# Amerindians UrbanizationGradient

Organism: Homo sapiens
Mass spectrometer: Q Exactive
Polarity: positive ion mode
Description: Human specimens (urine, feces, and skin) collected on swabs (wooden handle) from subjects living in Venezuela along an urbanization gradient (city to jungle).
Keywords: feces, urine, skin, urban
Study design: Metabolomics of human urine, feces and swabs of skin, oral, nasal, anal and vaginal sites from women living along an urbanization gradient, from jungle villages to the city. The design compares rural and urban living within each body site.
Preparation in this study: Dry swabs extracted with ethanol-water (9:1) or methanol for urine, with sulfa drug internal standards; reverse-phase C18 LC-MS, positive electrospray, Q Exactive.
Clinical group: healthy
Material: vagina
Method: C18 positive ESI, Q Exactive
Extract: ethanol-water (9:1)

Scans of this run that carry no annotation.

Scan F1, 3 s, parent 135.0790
Product m/z: 56.037 68.037 81.045 83.024 84.032 93.045 94.053 95.056 95.061 107.086 109.040 135.079
Height: 20 11 11 33 112 999 779 16 28 43 15 645

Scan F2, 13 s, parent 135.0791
Product m/z: 56.037 68.037 81.045 83.024 84.032 93.045 94.053 95.056 95.061 107.085 109.040 135.079
Height: 22 12 13 32 116 999 771 16 26 23 14 653

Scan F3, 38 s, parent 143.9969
Product m/z: 55.055 56.965 62.929 70.013 79.018 79.055 81.070 84.960 85.029 85.065 88.023 97.008 97.065 102.970 120.024 120.981 121.966 122.019 125.060 126.091 127.075 143.997
Height: 19 54 22 18 167 20 40 999 25 17 112 23 51 252 50 120 140 150 28 49 57 16

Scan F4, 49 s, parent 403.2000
Product m/z: 53.914 73.920 83.050 99.045 119.086 129.055 140.068 147.081 149.096 151.076 159.117 163.112 192.912 205.122 223.133 223.155 241.144 261.226 387.048
Height: 18 22 36 30 30 43 63 41 35 261 49 44 29 137 999 44 50 27 26

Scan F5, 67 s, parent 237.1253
Product m/z: 81.070 87.044 93.070 95.085 109.065 109.101 120.081 121.101 130.050 132.081 149.060 155.107 166.087 167.070 167.089 172.953 190.123 191.118 195.968 213.924 215.060 237.127
Height: 20 17 17 14 15 13 722 13 39 18 21 19 999 43 16 68 14 58 20 67 14 44

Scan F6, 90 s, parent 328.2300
Product m/z: 89.060 95.050 95.991 100.855 114.066 133.086 152.071 169.086 177.112 206.129 212.104 225.078 231.063 239.148 249.073 259.087 280.342 283.175 284.180 305.001 309.168
Height: 999 34 25 27 115 720 104 41 287 31 27 27 50 29 60 32 28 963 64 50 37

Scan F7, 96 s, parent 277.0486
Product m/z: 56.965 70.066 84.960 95.049 99.044 105.033 107.049 107.086 118.065 135.044 137.060 142.078 161.060 192.033 210.044 213.923 218.013 228.054 236.023 241.107 254.034 272.044
Height: 86 20 20 23 20 81 24 19 22 124 43 133 60 283 848 26 19 185 689 23 999 52

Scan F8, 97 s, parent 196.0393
Product m/z: 56.965 72.960 89.060 93.070 95.049 105.034 107.086 109.065 113.964 113.986 131.975 131.997 133.101 135.081 137.060 149.962 150.008 151.039 168.018 172.953 173.024 179.107
Height: 168 40 21 60 22 31 47 28 70 56 50 105 19 47 27 27 999 22 454 31 66 23

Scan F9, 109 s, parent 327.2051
Product m/z: 70.065 87.044 89.060 95.049 99.044 107.085 109.065 114.066 119.085 124.087 125.095 133.086 137.096 152.082 163.111 177.112 181.122 276.170 277.173 294.181 295.183 309.165
Height: 28 33 999 48 62 12 27 45 13 12 12 502 14 50 32 89 33 75 22 89 26 70

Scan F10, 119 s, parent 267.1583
Product m/z: 95.086 99.044 101.060 107.086 109.065 114.066 121.065 121.101 123.081 145.101 149.096 167.107 173.096 189.128 191.107 207.100 207.138 209.116 213.128 231.138 249.148 267.156
Height: 83 142 83 80 172 74 65 102 99 82 149 131 188 145 142 103 77 397 81 143 217 999

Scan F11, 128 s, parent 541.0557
Product m/z: 68.050 92.049 108.044 116.028 156.011 157.015 271.032 271.114 272.035 281.136 283.152
Height: 13 64 159 40 999 22 558 38 24 26 35

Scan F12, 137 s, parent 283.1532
Product m/z: 85.065 93.070 95.049 95.086 99.044 109.065 111.081 123.080 130.050 137.060 139.075 153.091 161.096 189.091 205.122 207.102 223.132 225.111 229.123 247.133 265.142 283.151
Height: 50 61 374 63 217 195 54 70 50 70 81 154 54 59 76 64 54 72 56 107 261 999

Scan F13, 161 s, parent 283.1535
Product m/z: 71.050 93.070 95.049 95.086 97.065 99.044 101.060 114.066 121.101 123.081 125.060 135.080 137.096 139.076 145.101 163.112 165.091 183.102 207.102 252.171 265.143 283.152
Height: 300 101 65 82 98 999 65 251 67 94 141 68 100 71 76 80 193 236 95 199 100 828

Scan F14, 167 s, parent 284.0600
Product m/z: 71.050 93.070 95.049 95.086 97.065 99.044 109.065 114.066 123.081 125.060 127.076 137.096 165.091 183.102 187.005 225.021 243.032 252.171 261.042 262.044 279.052 284.058
Height: 85 42 31 39 50 238 25 205 52 50 26 40 71 69 76 86 87 157 999 30 50 33

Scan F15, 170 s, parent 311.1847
Product m/z: 59.050 71.049 81.070 93.070 95.086 99.044 107.086 109.065 109.101 119.086 121.101 123.080 125.060 125.096 127.112 133.101 147.117 163.112 209.117 275.198 293.174 311.182
Height: 970 344 336 391 474 722 681 328 366 383 405 545 634 626 346 383 336 354 999 336 389 692

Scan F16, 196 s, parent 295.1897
Product m/z: 71.050 93.070 95.049 95.086 99.044 107.086 109.065 109.101 111.080 119.086 121.101 123.081 125.096 127.112 133.101 149.096 149.133 167.107 195.102 209.118 277.180 295.188
Height: 518 665 479 908 642 804 560 450 510 586 624 473 759 584 682 572 623 758 608 999 647 907

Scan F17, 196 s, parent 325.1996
Product m/z: 71.049 81.070 93.070 95.050 95.086 99.044 99.080 107.049 107.086 109.065 111.081 119.086 123.080 125.096 127.075 133.101 135.081 137.096 183.102 289.179 307.189 325.199
Height: 500 336 380 308 572 955 311 362 404 631 325 357 536 437 324 308 401 381 561 557 463 999

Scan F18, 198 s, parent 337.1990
Product m/z: 81.070 93.070 95.086 97.065 99.044 107.049 107.085 109.065 111.080 119.085 121.101 123.081 123.117 125.097 133.101 135.080 145.101 151.075 301.180 317.115 319.191 337.198
Height: 61 59 61 40 71 80 58 57 37 44 39 50 41 64 44 58 43 38 36 52 47 999

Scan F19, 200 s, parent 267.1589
Product m/z: 81.070 85.065 93.070 95.086 99.044 101.060 105.070 107.086 109.065 111.081 119.085 121.101 123.080 135.081 165.091 171.117 183.102 189.128 191.107 209.116 231.138 249.148
Height: 555 999 454 445 745 587 343 428 375 332 339 800 453 569 986 413 513 404 493 432 475 668

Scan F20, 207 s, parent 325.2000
Product m/z: 81.070 83.049 85.029 93.070 95.086 97.065 99.044 107.086 109.065 111.081 123.081 125.097 135.081 137.096 149.097 153.091 165.091 183.102 267.123 289.178 307.190 325.198
Height: 203 471 895 193 234 159 262 219 227 153 222 202 216 169 175 179 258 670 210 308 257 999

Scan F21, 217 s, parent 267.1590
Product m/z: 71.050 81.070 93.070 95.086 99.044 107.086 111.080 119.086 121.101 123.080 127.112 133.101 139.112 155.107 163.112 189.127 191.107 209.117 231.138 249.148 249.186 267.156
Height: 237 315 236 321 406 328 429 252 404 278 556 250 336 379 380 265 281 595 299 582 255 999

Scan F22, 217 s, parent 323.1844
Product m/z: 71.049 81.070 83.086 93.070 95.049 95.086 99.044 107.086 109.065 109.101 111.081 119.086 121.101 123.080 125.096 135.081 153.091 159.117 259.170 287.164 305.174 323.183
Height: 194 232 206 312 196 330 321 284 312 208 286 205 197 240 225 488 196 213 264 297 531 999

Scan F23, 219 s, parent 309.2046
Product m/z: 71.050 83.049 95.086 99.044 99.080 107.086 109.065 123.080 125.096 127.112 147.117 153.091 155.107 163.112 165.091 187.112 193.122 205.123 223.133 273.185 291.195 309.202
Height: 250 305 167 936 169 227 333 264 202 396 182 197 195 309 172 173 231 999 773 359 778 989

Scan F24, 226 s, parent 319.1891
Product m/z: 81.070 85.065 93.070 95.086 99.044 107.086 109.065 109.101 119.086 121.101 123.080 125.096 127.075 133.101 147.080 159.117 175.096 255.174 259.167 273.184 301.179 319.188
Height: 80 76 53 87 36 65 48 47 43 44 24 44 113 42 25 22 100 43 67 82 70 999

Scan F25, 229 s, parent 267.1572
Product m/z: 81.070 85.065 93.070 95.086 97.065 99.044 99.081 105.070 107.086 119.086 121.101 123.081 133.101 147.118 149.097 191.107 207.137 209.117 231.139 249.148 249.185 267.157
Height: 89 66 57 79 51 80 49 50 77 54 79 64 50 57 55 65 57 158 51 104 62 999

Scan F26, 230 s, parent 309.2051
Product m/z: 71.086 81.070 93.070 95.086 99.044 99.081 105.070 107.086 109.065 109.101 119.086 121.101 123.081 125.096 145.101 147.117 151.112 175.112 193.123 273.185 291.195 309.204
Height: 233 299 347 369 572 303 245 296 274 263 272 277 362 245 249 236 264 239 237 742 999 966

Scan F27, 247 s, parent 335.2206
Product m/z: 55.055 69.070 81.070 83.086 85.065 93.070 95.086 97.101 107.086 109.065 109.101 111.081 119.086 125.096 129.091 151.112 157.086 175.097 189.112 271.206 317.211 335.220
Height: 49 41 59 123 40 57 59 51 63 43 37 126 53 93 210 42 45 172 77 44 65 999

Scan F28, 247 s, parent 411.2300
Product m/z: 71.050 81.070 83.049 93.070 95.050 95.086 99.044 107.086 109.065 109.101 123.081 125.096 127.075 127.112 133.102 183.102 195.099 205.122 223.133 369.194 387.207 411.235
Height: 71 77 65 57 56 71 118 92 83 69 104 118 61 71 65 62 61 53 68 75 60 999

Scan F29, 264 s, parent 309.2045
Product m/z: 57.070 59.050 71.086 81.070 85.065 93.070 95.086 99.044 99.081 107.086 109.101 123.080 125.096 159.117 193.123 205.123 206.126 245.190 263.201 273.185 291.195 309.204
Height: 245 230 347 348 276 268 286 343 391 369 255 286 286 798 533 401 250 813 396 488 717 999

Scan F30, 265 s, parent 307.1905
Product m/z: 55.055 57.070 59.050 67.055 81.070 83.086 93.070 95.086 107.086 109.101 123.081 125.096 135.081 163.076 163.112 165.091 171.102 205.123 245.069 271.170 289.180 307.188
Height: 139 235 999 195 175 137 182 160 226 213 263 170 192 535 154 149 150 732 162 146 984 623

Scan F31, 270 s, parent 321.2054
Product m/z: 81.070 93.070 95.086 99.081 107.086 109.065 109.101 113.096 119.086 121.101 133.102 149.096 159.117 167.107 171.117 171.138 177.127 189.128 257.191 275.200 303.194 321.203
Height: 114 81 143 91 119 78 83 142 86 118 86 117 82 81 149 302 75 251 259 468 221 999

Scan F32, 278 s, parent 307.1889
Product m/z: 59.050 71.086 81.070 93.070 95.086 107.086 109.101 119.086 121.101 123.080 127.112 134.097 135.081 137.060 147.117 153.091 163.112 191.107 207.138 289.180 289.216 307.188
Height: 135 143 171 264 186 253 225 182 153 187 271 156 247 169 235 184 140 154 135 283 158 999

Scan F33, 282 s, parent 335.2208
Product m/z: 60.045 71.050 81.070 89.060 93.070 95.086 105.070 107.086 109.101 119.086 121.101 125.096 131.085 136.052 145.101 189.112 199.149 201.164 247.169 271.206 317.210 335.219
Height: 72 159 95 529 140 109 75 61 228 107 105 80 64 151 145 88 90 999 100 136 82 562

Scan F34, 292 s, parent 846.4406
Product m/z: 69.034 83.049 107.086 111.044 119.086 120.089 129.055 133.065 135.081 147.065 184.073 281.138 415.212 416.216
Height: 36 12 43 20 999 31 27 19 290 19 13 49 145 14

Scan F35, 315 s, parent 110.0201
Product m/z: 67.055 72.937 77.999 86.007 87.004 88.004 90.948 96.009 97.010
Height: 19 23 63 31 999 17 17 125 12

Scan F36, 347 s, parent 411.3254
Product m/z: 69.070 81.070 95.086 107.086 109.101 119.086 121.101 123.117 133.101 135.117 137.133 147.117 159.117 161.133 175.148 189.164 201.164 203.180 217.195 315.232 369.316 411.321
Height: 107 203 394 270 325 262 425 192 298 258 111 146 141 161 113 115 335 169 117 124 297 999

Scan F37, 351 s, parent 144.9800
Product m/z: 62.930 80.940 103.956 121.966 122.970 144.982
Height: 153 10 102 999 11 71

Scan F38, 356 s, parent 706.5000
Product m/z: 57.070 81.070 86.097 95.086 109.101 121.101 184.073 185.077 186.078 327.078 383.141 384.144 439.204 440.208 495.266 496.269 551.329 552.332 607.391 608.394 663.454 664.459
Height: 204 19 34 21 16 15 322 92 35 111 293 22 518 48 999 132 478 78 420 68 226 46

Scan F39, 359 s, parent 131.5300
Product m/z: 78.999 87.004 88.004 89.002 97.010 98.007 100.014 106.015 109.019 111.020 112.018 113.964 115.964 116.972 117.960 118.967
Height: 27 55 999 197 706 130 47 41 15 91 18 18 265 59 42 11

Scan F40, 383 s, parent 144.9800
Product m/z: 62.930 80.940 103.956 121.966 144.982
Height: 167 11 103 999 71

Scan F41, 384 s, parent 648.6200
Product m/z: 57.070 67.055 69.070 71.086 81.070 82.065 83.086 85.101 89.060 95.086 109.101 121.101 135.117 236.237 252.268 264.269 265.271 282.279 283.262 297.278 298.282 630.619
Height: 39 22 25 37 44 38 30 21 33 44 22 28 19 43 79 999 71 129 112 537 48 30

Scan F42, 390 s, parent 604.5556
Product m/z: 55.055 57.070 69.070 71.086 73.065 81.070 83.086 85.101 89.060 95.086 97.101 109.101 121.101 133.086 145.123 263.162 264.268 282.280 283.263 284.267 297.278 298.282
Height: 35 35 32 35 145 41 16 19 39 45 17 15 29 15 18 31 180 19 999 47 386 15

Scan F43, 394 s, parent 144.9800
Product m/z: 62.930 103.956 121.966 122.970 144.982
Height: 146 101 999 10 67

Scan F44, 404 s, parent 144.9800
Product m/z: 62.930 80.939 103.956 121.966 122.970 144.982
Height: 173 10 122 999 11 61

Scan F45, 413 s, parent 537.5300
Product m/z: 57.070 81.070 95.086 239.238 264.268 267.268 281.295 282.279 283.284 299.305 300.308 310.311 537.536
Height: 10 23 29 12 13 10 287 999 45 219 14 11 43

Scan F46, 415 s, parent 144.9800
Product m/z: 62.930 103.956 121.966 122.970 144.982
Height: 169 122 999 11 64

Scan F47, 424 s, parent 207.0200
Product m/z: 58.066 73.065 95.085 115.964 116.053 116.973 122.072 123.080 133.103 133.975 137.082 148.088 149.096 155.108 156.991 163.097 165.114 165.991 166.986 184.002
Height: 40 153 33 999 44 30 45 41 35 394 48 30 40 26 56 35 114 101 32 162

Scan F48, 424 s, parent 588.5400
Product m/z: 59.050 79.083 149.886 249.147 261.146 262.149 588.542
Height: 57 21 24 38 253 32 999

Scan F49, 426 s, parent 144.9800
Product m/z: 62.930 103.956 121.966 144.982
Height: 161 133 999 63

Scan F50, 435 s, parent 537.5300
Product m/z: 57.070 69.070 71.086 79.054 81.070 95.086 99.044 105.070 119.086 133.101 175.112 193.122 239.237 262.253 264.268 265.271 267.269 281.295 282.279 283.282 299.305 537.529
Height: 13 14 13 15 38 37 68 34 15 76 21 41 46 50 48 18 32 303 999 50 210 40

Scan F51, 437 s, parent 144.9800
Product m/z: 62.930 80.939 103.956 121.966 122.970 144.982
Height: 173 10 140 999 11 58

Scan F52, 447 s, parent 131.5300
Product m/z: 62.930 78.999 87.004 88.004 89.002 90.977 97.010 98.007 100.014 106.015 111.020 112.018 115.964 116.972 117.960 121.966
Height: 28 36 25 999 165 13 693 130 36 50 89 13 239 46 38 29

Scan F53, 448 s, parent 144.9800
Product m/z: 62.930 80.939 103.956 121.966 122.970 144.982
Height: 166 10 132 999 10 58

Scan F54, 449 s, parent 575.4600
Product m/z: 57.070 69.070 71.086 73.029 81.070 83.086 89.060 93.070 102.126 107.085 119.085 159.118 177.128 223.986 235.131 236.134 283.263 297.278 311.294 312.297 315.870 575.462
Height: 39 19 20 35 41 22 29 25 19 31 17 28 26 23 999 42 67 62 473 178 20 460

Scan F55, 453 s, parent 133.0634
Product m/z: 64.928 65.026 66.034 88.004 89.002 90.001 92.037 93.045 97.010 98.007 99.006 101.011 105.070 106.053 107.012 107.061 112.018 117.960 118.967 119.957 123.965 133.064
Height: 73 129 33 71 999 160 82 67 45 784 136 87 35 50 54 38 74 237 55 50 68 430

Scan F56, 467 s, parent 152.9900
Product m/z: 70.942 71.941 78.999 79.997 88.004 88.952 89.002 97.010 98.007 100.014 101.011 111.020 111.968 112.018 112.966 115.964 117.960 129.979 133.975 135.970 138.980 140.975
Height: 311 55 59 46 999 136 732 578 459 255 173 244 626 235 51 218 149 303 138 110 90 77

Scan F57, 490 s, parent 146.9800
Product m/z: 64.928 84.960 86.956 88.953 97.008 105.070 105.954 106.963 120.024 121.966 122.019 122.970 123.023 123.965 124.015 142.025 146.981
Height: 151 25 24 57 51 92 83 15 21 43 62 25 35 999 234 32 46
